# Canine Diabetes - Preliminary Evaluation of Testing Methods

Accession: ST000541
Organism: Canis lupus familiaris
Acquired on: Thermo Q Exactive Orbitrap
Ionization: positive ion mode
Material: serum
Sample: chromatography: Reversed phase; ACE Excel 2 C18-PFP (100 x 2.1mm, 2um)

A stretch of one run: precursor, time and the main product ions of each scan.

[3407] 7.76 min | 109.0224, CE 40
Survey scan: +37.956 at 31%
| m/z | rel. int. |
|---|---|
| 87.0040 | 100 |
| 96.0095 | 24 |
| 86.0065 | 12 |
| 72.9371 | 6 |
| 77.9989 | 4 |

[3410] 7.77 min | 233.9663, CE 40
| m/z | rel. int. |
|---|---|
| 217.9193 | 100 |
| 113.6814 | 97 |
| 136.0382 | 94 |
| 130.4874 | 89 |
| 53.0811 | 83 |
| 185.7561 | 82 |
| 96.3805 | 77 |

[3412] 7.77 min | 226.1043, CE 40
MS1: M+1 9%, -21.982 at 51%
| m/z | rel. int. |
|---|---|
| 84.9597 | 100 |
| 226.1045 | 29 |
| 117.9796 | 13 |
| 162.0071 | 13 |
| 98.0962 | 9 |
| 116.9721 | 9 |
| 56.9652 | 9 |
| 102.9697 | 9 |
| 144.1025 | 8 |
| 143.9967 | 7 |

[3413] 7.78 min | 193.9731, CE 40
| m/z | rel. int. |
|---|---|
| 135.0442 | 100 |
| 107.0486 | 10 |
| 138.4200 | 8 |
| 94.4273 | 8 |

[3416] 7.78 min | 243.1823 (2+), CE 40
| m/z | rel. int. |
|---|---|
| 102.0912 | 100 |
| 243.1822 | 16 |
| 81.0699 | 16 |
| 302.1969 | 16 |
| 62.0602 | 13 |
| 123.1164 | 12 |
| 436.6160 | 10 |
| 431.2668 | 9 |
| 96.3904 | 9 |
| 239.5467 | 8 |
| 158.2059 | 8 |
| 103.9261 | 8 |
| 147.5539 | 7 |
| 250.2291 | 7 |
| 116.6480 | 7 |
| 127.1513 | 7 |
| 104.2747 | 7 |
| 133.9670 | 7 |
| 82.1640 | 7 |

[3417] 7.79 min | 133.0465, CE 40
| m/z | rel. int. |
|---|---|
| 98.0073 | 100 |
| 89.0021 | 42 |
| 77.0129 | 22 |
| 56.9651 | 22 |
| 86.0180 | 21 |
| 117.9594 | 18 |
| 86.0964 | 16 |
| 92.0762 | 5 |
| 122.0191 | 5 |
| 97.0092 | 5 |
| 99.0061 | 4 |
| 90.0006 | 4 |

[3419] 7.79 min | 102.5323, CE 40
| m/z | rel. int. |
|---|---|
| 56.9651 | 100 |
| 88.0231 | 36 |
| 79.0178 | 25 |

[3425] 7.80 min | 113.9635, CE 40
| m/z | rel. int. |
|---|---|
| 71.0291 | 100 |
| 80.0344 | 45 |
| 91.0575 | 22 |
| 69.0701 | 14 |
| 72.9372 | 10 |
| 90.9477 | 7 |

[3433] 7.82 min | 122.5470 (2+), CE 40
| m/z | rel. int. |
|---|---|
| 88.0231 | 100 |
| 56.9650 | 95 |
| 79.0179 | 90 |
| 76.5152 | 47 |
| 67.5099 | 46 |
| 58.5047 | 11 |
| 97.0285 | 8 |
| 70.0125 | 8 |
| 85.5206 | 6 |
| 90.5258 | 5 |
| 99.5309 | 4 |
| 88.5250 | 4 |
| 79.5198 | 4 |

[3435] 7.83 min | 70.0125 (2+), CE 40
| m/z | rel. int. |
|---|---|
| 56.9651 | 100 |
| 83.6718 | 45 |
| 126.5510 | 43 |
| 61.9884 | 42 |

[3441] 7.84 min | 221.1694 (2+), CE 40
| m/z | rel. int. |
|---|---|
| 58.0655 | 100 |
| 102.0916 | 43 |
| 123.1171 | 31 |
| 81.0702 | 30 |
| 174.9850 | 25 |
| 222.7107 | 20 |
| 258.1695 | 19 |
| 53.4512 | 19 |
| 57.0645 | 17 |
| 75.3785 | 16 |

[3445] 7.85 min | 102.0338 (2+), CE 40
| m/z | rel. int. |
|---|---|
| 56.9651 | 100 |
| 67.5100 | 52 |
| 76.5151 | 45 |
| 88.0232 | 37 |
| 79.0180 | 28 |
| 58.5050 | 12 |
| 85.5207 | 8 |
| 60.0447 | 5 |

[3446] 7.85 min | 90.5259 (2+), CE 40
| m/z | rel. int. |
|---|---|
| 56.9652 | 100 |
| 76.5152 | 60 |
| 67.5101 | 46 |
| 88.0232 | 12 |
| 85.5203 | 12 |
| 79.0177 | 8 |
| 58.5049 | 8 |

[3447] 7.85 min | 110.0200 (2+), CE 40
| m/z | rel. int. |
|---|---|
| 87.0040 | 100 |
| 113.9635 | 30 |
| 96.0095 | 30 |
| 131.9740 | 20 |
| 72.9372 | 5 |
| 76.5151 | 5 |
| 56.9651 | 5 |
| 87.5055 | 4 |
| 77.9989 | 4 |

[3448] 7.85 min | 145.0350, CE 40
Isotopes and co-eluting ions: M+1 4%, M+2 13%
| m/z | rel. int. |
|---|---|
| 122.0191 | 100 |
| 97.0077 | 29 |
| 84.9597 | 22 |
| 121.9661 | 22 |
| 62.9294 | 17 |
| 78.9970 | 7 |
| 99.0031 | 7 |
| 102.9703 | 5 |
| 56.9650 | 5 |

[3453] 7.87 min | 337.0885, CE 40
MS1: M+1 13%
| m/z | rel. int. |
|---|---|
| 337.0908 | 100 |
| 95.4127 | 41 |
| 108.8215 | 41 |
| 171.6133 | 40 |
| 158.6852 | 38 |
| 103.2810 | 37 |
| 78.1675 | 34 |

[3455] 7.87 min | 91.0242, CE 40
| m/z | rel. int. |
|---|---|
| 56.9651 | 100 |
| 88.0232 | 11 |
| 79.0180 | 7 |

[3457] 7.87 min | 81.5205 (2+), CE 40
| m/z | rel. int. |
|---|---|
| 56.9651 | 100 |
| 76.5151 | 54 |
| 67.5100 | 47 |
| 85.5202 | 9 |

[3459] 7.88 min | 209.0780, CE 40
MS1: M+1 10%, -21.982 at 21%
| m/z | rel. int. |
|---|---|
| 84.9597 | 100 |
| 102.9704 | 21 |
| 143.9967 | 11 |
| 120.9807 | 11 |
| 56.9651 | 10 |
| 209.0794 | 5 |

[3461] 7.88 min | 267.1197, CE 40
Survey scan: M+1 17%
| m/z | rel. int. |
|---|---|
| 267.1205 | 100 |
| 216.9755 | 57 |
| 220.1026 | 55 |
| 99.6945 | 51 |
| 154.7372 | 51 |
| 176.3687 | 51 |

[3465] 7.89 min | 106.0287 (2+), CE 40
| m/z | rel. int. |
|---|---|
| 64.9548 | 100 |
| 92.0183 | 28 |
| 80.5102 | 24 |
| 83.0126 | 23 |
| 155.5923 | 20 |
| 57.0594 | 19 |
| 181.8201 | 19 |
| 66.6058 | 19 |
| 76.9416 | 18 |
| 192.5120 | 18 |
| 71.5050 | 18 |
| 64.0162 | 18 |

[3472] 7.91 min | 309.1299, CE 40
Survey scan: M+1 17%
| m/z | rel. int. |
|---|---|
| 309.1331 | 100 |
| 146.0985 | 74 |
| 71.2196 | 72 |
| 211.3663 | 70 |
| 152.4836 | 61 |
| 60.5201 | 60 |
| 62.8445 | 58 |

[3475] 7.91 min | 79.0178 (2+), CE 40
| m/z | rel. int. |
|---|---|
| 56.9651 | 100 |
| 76.5151 | 48 |
| 67.5101 | 31 |
| 85.5206 | 14 |
| 60.0447 | 13 |
| 61.0398 | 4 |

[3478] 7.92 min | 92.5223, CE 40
| m/z | rel. int. |
|---|---|
| 60.9580 | 100 |
| 78.5117 | 73 |
| 69.5065 | 42 |
| 72.1174 | 11 |
| 81.0144 | 10 |
| 68.3232 | 10 |
| 59.6848 | 9 |

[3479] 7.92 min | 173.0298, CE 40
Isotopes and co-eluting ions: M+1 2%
| m/z | rel. int. |
|---|---|
| 122.0192 | 100 |
| 150.0145 | 61 |
| 146.0602 | 49 |
| 99.0033 | 44 |
| 148.9769 | 38 |
| 125.9607 | 29 |
| 90.9032 | 25 |
| 71.9295 | 20 |
| 149.9405 | 15 |
| 97.0077 | 14 |
| 107.9503 | 12 |
| 89.9398 | 11 |
| 130.9662 | 10 |
| 128.0494 | 6 |

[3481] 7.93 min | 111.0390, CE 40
| m/z | rel. int. |
|---|---|
| 87.0040 | 100 |
| 56.9651 | 37 |
| 96.0093 | 27 |
| 88.0232 | 24 |
| 97.0097 | 22 |
| 88.0040 | 5 |
| 86.0180 | 5 |
| 79.0180 | 5 |
| 72.9372 | 5 |
| 60.0447 | 5 |

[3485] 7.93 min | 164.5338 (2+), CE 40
| m/z | rel. int. |
|---|---|
| 130.0101 | 100 |
| 139.0154 | 38 |
| 150.5237 | 32 |
| 141.5183 | 29 |
| 118.0353 | 28 |
| 153.0821 | 28 |
| 132.1272 | 27 |
| 100.0248 | 26 |
| 298.3724 | 25 |
| 67.2438 | 25 |
| 141.0247 | 24 |
| 94.3860 | 24 |
| 277.7304 | 24 |
| 56.4565 | 23 |
| 70.9003 | 23 |
| 54.7172 | 23 |
| 51.9912 | 22 |

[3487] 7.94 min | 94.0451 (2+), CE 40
| m/z | rel. int. |
|---|---|
| 71.0293 | 100 |
| 80.0344 | 55 |
| 59.5213 | 20 |
| 68.5265 | 14 |
| 71.5298 | 13 |
| 80.5351 | 8 |
| 72.0280 | 7 |
| 82.5371 | 6 |
| 100.0243 | 4 |

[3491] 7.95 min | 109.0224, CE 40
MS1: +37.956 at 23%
| m/z | rel. int. |
|---|---|
| 87.0040 | 100 |
| 96.0095 | 21 |
| 86.0066 | 9 |
| 72.9371 | 5 |

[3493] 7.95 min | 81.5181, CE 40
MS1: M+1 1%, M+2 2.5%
| m/z | rel. int. |
|---|---|
| 56.9652 | 100 |
| 71.0291 | 5 |
| 54.0341 | 4 |

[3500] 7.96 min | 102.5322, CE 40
| m/z | rel. int. |
|---|---|
| 56.9651 | 100 |
| 88.0233 | 34 |
| 79.0179 | 24 |

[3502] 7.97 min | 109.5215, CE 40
| m/z | rel. int. |
|---|---|
| 87.0040 | 100 |
| 96.0095 | 25 |
| 72.9372 | 6 |
| 86.0066 | 6 |
| 77.9985 | 4 |

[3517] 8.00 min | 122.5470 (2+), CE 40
| m/z | rel. int. |
|---|---|
| 88.0231 | 100 |
| 56.9650 | 88 |
| 79.0179 | 86 |
| 76.5150 | 44 |
| 67.5099 | 41 |
| 58.5047 | 9 |
| 70.0126 | 7 |
| 97.0285 | 7 |
| 85.5204 | 5 |
| 88.5249 | 4 |
| 99.5309 | 4 |
| 90.5258 | 4 |

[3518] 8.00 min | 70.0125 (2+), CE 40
| m/z | rel. int. |
|---|---|
| 126.4079 | 100 |
| 112.2310 | 99 |
| 92.0768 | 94 |
| 56.9651 | 84 |
| 76.9221 | 82 |
| 67.5099 | 77 |

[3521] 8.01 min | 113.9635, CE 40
| m/z | rel. int. |
|---|---|
| 71.0291 | 100 |
| 80.0344 | 54 |
| 91.0576 | 23 |
| 72.9372 | 10 |
| 90.9477 | 6 |
| 100.0244 | 5 |
| 89.0397 | 5 |
| 73.0469 | 4 |

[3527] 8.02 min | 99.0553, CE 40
| m/z | rel. int. |
|---|---|
| 56.9650 | 100 |
| 87.0040 | 73 |
| 88.0229 | 36 |
| 79.0179 | 20 |
| 99.0555 | 13 |
| 97.0095 | 9 |

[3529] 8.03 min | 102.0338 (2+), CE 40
| m/z | rel. int. |
|---|---|
| 56.9651 | 100 |
| 76.5151 | 47 |
| 67.5100 | 47 |
| 88.0232 | 38 |
| 79.0177 | 21 |
| 85.5205 | 7 |
| 58.5049 | 7 |
| 60.0447 | 5 |

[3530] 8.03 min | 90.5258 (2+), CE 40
| m/z | rel. int. |
|---|---|
| 56.9651 | 100 |
| 76.5151 | 52 |
| 67.5100 | 38 |
| 88.0232 | 15 |
| 85.5206 | 12 |
| 58.5049 | 5 |
| 79.0180 | 4 |

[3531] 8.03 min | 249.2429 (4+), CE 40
| m/z | rel. int. |
|---|---|
| 140.1433 | 100 |
| 994.1095 | 29 |
| 226.9536 | 28 |
| 84.9594 | 26 |
| 109.8338 | 23 |
| 203.9387 | 23 |
| 436.5699 | 22 |
| 280.0796 | 22 |
| 209.0755 | 22 |
| 400.5462 | 22 |
| 190.1995 | 22 |
| 123.1648 | 21 |
| 482.7367 | 20 |
| 208.2518 | 20 |
| 154.2569 | 20 |
| 93.7288 | 20 |
| 100.6733 | 19 |
| 81.0432 | 18 |
| 96.9675 | 18 |
| 203.3579 | 18 |
| 90.8918 | 18 |
| 244.3063 | 18 |

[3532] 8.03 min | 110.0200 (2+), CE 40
| m/z | rel. int. |
|---|---|
| 87.0040 | 100 |
| 113.9634 | 30 |
| 96.0094 | 27 |
| 131.9740 | 22 |
| 72.9372 | 6 |
| 76.5151 | 5 |
| 56.9651 | 5 |
| 87.5057 | 5 |

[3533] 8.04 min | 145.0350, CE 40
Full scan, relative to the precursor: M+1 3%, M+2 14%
| m/z | rel. int. |
|---|---|
| 122.0191 | 100 |
| 97.0076 | 32 |
| 121.9660 | 22 |
| 84.9597 | 20 |
| 62.9294 | 16 |
| 78.9969 | 7 |
| 102.9703 | 6 |
| 99.0033 | 4 |

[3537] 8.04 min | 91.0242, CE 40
| m/z | rel. int. |
|---|---|
| 56.9651 | 100 |
| 76.5151 | 53 |
| 67.5099 | 39 |
| 85.5206 | 14 |
| 88.0232 | 13 |
| 79.0180 | 4 |

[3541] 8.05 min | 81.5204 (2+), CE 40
| m/z | rel. int. |
|---|---|
| 56.9651 | 100 |
| 76.5150 | 54 |
| 67.5101 | 46 |
| 89.7636 | 7 |
| 70.3226 | 7 |
| 66.6258 | 6 |
| 71.4181 | 6 |

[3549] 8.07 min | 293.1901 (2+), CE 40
| m/z | rel. int. |
|---|---|
| 102.0912 | 100 |
| 81.0698 | 40 |
| 202.1074 | 35 |
| 293.1911 | 26 |
| 193.1378 | 25 |
| 181.4460 | 20 |
| 97.6882 | 19 |
| 63.3118 | 18 |
| 105.9801 | 18 |
| 148.0090 | 18 |
| 175.0696 | 18 |
| 63.0810 | 16 |
| 86.0539 | 16 |
| 85.2382 | 16 |

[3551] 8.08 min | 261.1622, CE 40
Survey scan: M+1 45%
| m/z | rel. int. |
|---|---|
| 123.8298 | 100 |
| 177.0270 | 97 |
| 72.0445 | 94 |
| 202.9921 | 93 |
| 184.7943 | 93 |
| 78.9188 | 92 |
| 75.0155 | 85 |

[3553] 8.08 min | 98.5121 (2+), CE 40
| m/z | rel. int. |
|---|---|
| 87.0041 | 100 |
| 56.9651 | 79 |
| 113.9633 | 64 |
| 131.9742 | 44 |
| 76.5150 | 44 |
| 67.5100 | 30 |
| 96.0095 | 25 |
| 88.0235 | 11 |
| 72.9375 | 9 |
| 90.9477 | 9 |
| 57.0449 | 9 |
| 116.9947 | 8 |
| 72.0443 | 8 |
| 108.9584 | 7 |
| 87.5055 | 7 |
| 85.5203 | 7 |
| 97.0095 | 7 |
| 58.5048 | 5 |
| 79.0178 | 5 |
| 86.2299 | 5 |
| 65.8376 | 4 |
| 132.9752 | 4 |

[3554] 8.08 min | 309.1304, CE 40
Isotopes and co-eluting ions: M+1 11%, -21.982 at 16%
| m/z | rel. int. |
|---|---|
| 309.1291 | 100 |
| 92.0828 | 19 |
| 109.9897 | 17 |
| 92.9387 | 17 |

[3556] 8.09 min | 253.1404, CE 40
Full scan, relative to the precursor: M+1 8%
| m/z | rel. int. |
|---|---|
| 253.1411 | 100 |
| 187.2414 | 21 |
| 58.6503 | 18 |
| 83.7368 | 18 |
| 160.1148 | 17 |
| 99.3984 | 17 |
| 56.6327 | 16 |
| 182.5912 | 16 |
| 131.4756 | 16 |
| 50.7834 | 15 |

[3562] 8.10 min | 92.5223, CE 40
| m/z | rel. int. |
|---|---|
| 60.9580 | 100 |
| 78.5117 | 66 |
| 69.5065 | 17 |
| 56.8865 | 12 |
| 79.9783 | 11 |
| 77.7292 | 11 |

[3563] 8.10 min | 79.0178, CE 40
| m/z | rel. int. |
|---|---|
| 56.9651 | 100 |
| 76.5152 | 44 |
| 67.5100 | 31 |
| 60.0448 | 10 |
| 60.3693 | 4 |
| 61.0398 | 4 |
| 62.8420 | 4 |
| 70.3604 | 4 |

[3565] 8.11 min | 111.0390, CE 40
| m/z | rel. int. |
|---|---|
| 87.0041 | 100 |
| 56.9651 | 34 |
| 96.0094 | 29 |
| 97.0096 | 23 |
| 88.0232 | 20 |
| 88.0044 | 17 |
| 79.0179 | 7 |
| 77.9986 | 5 |
| 90.9476 | 5 |
| 72.9373 | 5 |
| 97.0286 | 5 |
| 98.0072 | 5 |
| 86.0180 | 4 |
| 60.0448 | 4 |

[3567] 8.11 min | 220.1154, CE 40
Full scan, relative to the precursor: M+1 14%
| m/z | rel. int. |
|---|---|
| 146.0935 | 100 |
| 75.0300 | 8 |
| 147.0976 | 8 |
| 145.0856 | 5 |
| 220.1158 | 4 |

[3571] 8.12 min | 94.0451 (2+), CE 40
| m/z | rel. int. |
|---|---|
| 71.0291 | 100 |
| 80.0343 | 53 |
| 59.5213 | 19 |
| 68.5265 | 17 |
| 71.5298 | 14 |
| 72.0279 | 8 |
| 80.5350 | 7 |
| 82.5370 | 6 |

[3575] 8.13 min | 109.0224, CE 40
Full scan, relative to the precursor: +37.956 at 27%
| m/z | rel. int. |
|---|---|
| 87.0040 | 100 |
| 96.0094 | 24 |
| 86.0066 | 11 |
| 72.9370 | 5 |
| 90.9476 | 5 |

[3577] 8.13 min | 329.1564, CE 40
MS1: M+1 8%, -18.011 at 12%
| m/z | rel. int. |
|---|---|
| 124.0868 | 100 |
| 74.0735 | 36 |
| 197.0787 | 32 |
| 250.1636 | 30 |
| 86.0963 | 26 |

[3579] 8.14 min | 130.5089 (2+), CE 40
| m/z | rel. int. |
|---|---|
| 87.0040 | 100 |
| 96.0095 | 25 |
| 97.0096 | 25 |
| 113.9635 | 17 |
| 88.0042 | 13 |
| 76.5151 | 9 |
| 98.5121 | 9 |
| 85.5205 | 9 |
| 88.0232 | 5 |
| 56.9651 | 5 |
| 99.5121 | 5 |
| 97.0286 | 5 |
| 77.9987 | 4 |
| 106.0148 | 4 |

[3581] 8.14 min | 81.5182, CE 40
| m/z | rel. int. |
|---|---|
| 56.9651 | 100 |
| 71.0290 | 6 |
| 54.0341 | 6 |

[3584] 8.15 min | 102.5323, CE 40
| m/z | rel. int. |
|---|---|
| 56.9651 | 100 |
| 88.0233 | 33 |
| 79.0179 | 25 |
| 97.0286 | 4 |

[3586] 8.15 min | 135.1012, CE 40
| m/z | rel. int. |
|---|---|
| 55.9347 | 100 |
| 124.7276 | 23 |
| 60.5396 | 23 |
| 50.2485 | 23 |
| 84.5409 | 22 |
| 59.1206 | 22 |

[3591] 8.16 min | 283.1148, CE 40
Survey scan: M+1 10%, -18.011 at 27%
| m/z | rel. int. |
|---|---|
| 283.1136 | 100 |
| 130.0651 | 64 |
| 89.7229 | 52 |
| 50.9577 | 51 |
| 92.2389 | 47 |
| 240.5581 | 46 |
| 264.5324 | 46 |
| 53.6513 | 43 |
